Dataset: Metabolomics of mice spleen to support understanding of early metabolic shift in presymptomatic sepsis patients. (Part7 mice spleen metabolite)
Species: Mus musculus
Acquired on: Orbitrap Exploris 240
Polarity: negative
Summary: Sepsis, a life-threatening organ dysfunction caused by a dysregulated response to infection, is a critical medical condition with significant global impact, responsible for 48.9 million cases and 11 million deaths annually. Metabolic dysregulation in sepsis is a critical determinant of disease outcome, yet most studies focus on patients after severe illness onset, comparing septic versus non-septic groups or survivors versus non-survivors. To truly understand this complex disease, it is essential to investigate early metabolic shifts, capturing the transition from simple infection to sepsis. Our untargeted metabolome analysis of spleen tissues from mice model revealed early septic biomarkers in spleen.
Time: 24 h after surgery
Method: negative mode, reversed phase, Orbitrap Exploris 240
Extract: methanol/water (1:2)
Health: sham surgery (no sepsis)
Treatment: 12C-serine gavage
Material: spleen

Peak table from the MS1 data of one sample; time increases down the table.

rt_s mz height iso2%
78 158.847 5.2e4 -
78 102.949 2.7e5 -
78 126.881 1.7e5 -
78 183.848 1.3e5 -
78 187.861 1.2e5 -
78 170.871 1.2e5 -
78 128.878 1.1e5 -
78 293.971 8.2e4 -
78 185.845 7.7e4 -
78 329.948 7.6e4 -
78 168.836 7.0e4 -
78 335.929 6.9e4 -
78 189.858 6.8e4 -
78 172.830 6.0e4 -
78 331.946 5.6e4 -
79 237.934 2.3e5 -
79 247.963 1.2e5 -
79 239.931 7.8e4 -
79 207.045 4.5e4 -
79 259.816 3.6e4 -
80 257.072 1.9e5 -
80 149.046 5.6e4 -
80 308.971 5.0e4 -
80 269.927 1.4e5 -
80 283.939 1.4e5 -
80 232.094 1.3e5 -
80 345.864 1.3e5 107
80 274.919 1.2e5 -
80 220.083 1.2e5 -
80 299.937 1.2e5 -
80 263.961 1.1e5 -
80 266.088 1.0e5 -
80 271.924 8.9e4 -
80 284.947 8.0e4 -
80 313.881 7.9e4 -
80 279.956 7.2e4 -
80 301.935 7.1e4 -
80 365.005 6.9e4 -
80 254.986 6.9e4 -
80 289.985 6.7e4 -
80 310.895 6.3e4 -
80 346.945 5.0e4 -
80 340.964 4.9e4 -
80 271.915 4.6e4 -
80 316.025 4.4e4 -
81 152.002 2.2e5 -
81 344.948 9.3e4 -
81 354.976 5.9e4 -
81 110.976 4.9e4 -
81 350.993 4.1e4 -
82 368.059 2.3e5 -
82 274.152 1.4e5 -
82 157.037 1.1e5 -
82 262.105 1.1e5 -
82 170.833 1.0e5 -
82 215.905 2.7e5 -
82 217.902 1.9e5 -
82 179.928 1.5e5 -
82 288.131 1.3e5 -
82 154.947 7.8e4 -
82 189.957 7.0e4 -
82 270.121 6.9e4 -
82 225.934 4.8e4 -
83 313.953 2.8e5 -
83 315.950 1.9e5 -
83 215.160 1.8e5 -
83 323.982 1.5e5 -
83 257.819 1.1e5 -
83 152.120 8.7e4 -
83 196.941 5.3e4 -
83 277.976 5.1e4 -
84 273.121 2.7e5 -
84 206.103 1.8e5 -
84 170.941 1.6e5 -
84 136.910 1.3e5 -
84 146.082 1.1e5 -
84 334.011 1.1e5 -
84 172.868 1.1e5 -
84 180.900 1.0e5 -
84 105.019 8.7e4 -
84 238.858 5.4e4 -
84 138.907 4.5e4 -
84 288.005 4.2e4 -
84 291.014 3.8e4 -
84 215.067 1.4e5 -
84 334.838 3.9e4 -
85 269.927 5.1e4 -
86 235.040 1.8e5 -
86 175.072 1.0e5 -
86 111.020 9.7e4 -
86 131.046 7.0e4 -
86 263.961 4.5e4 -
86 285.990 4.3e4 -
86 321.966 4.3e4 -
86 273.990 3.8e4 -
86 343.995 1.6e5 -
87 389.168 1.7e5 -
87 291.956 5.3e4 -
88 258.056 2.4e5 -
88 283.078 2.2e5 -
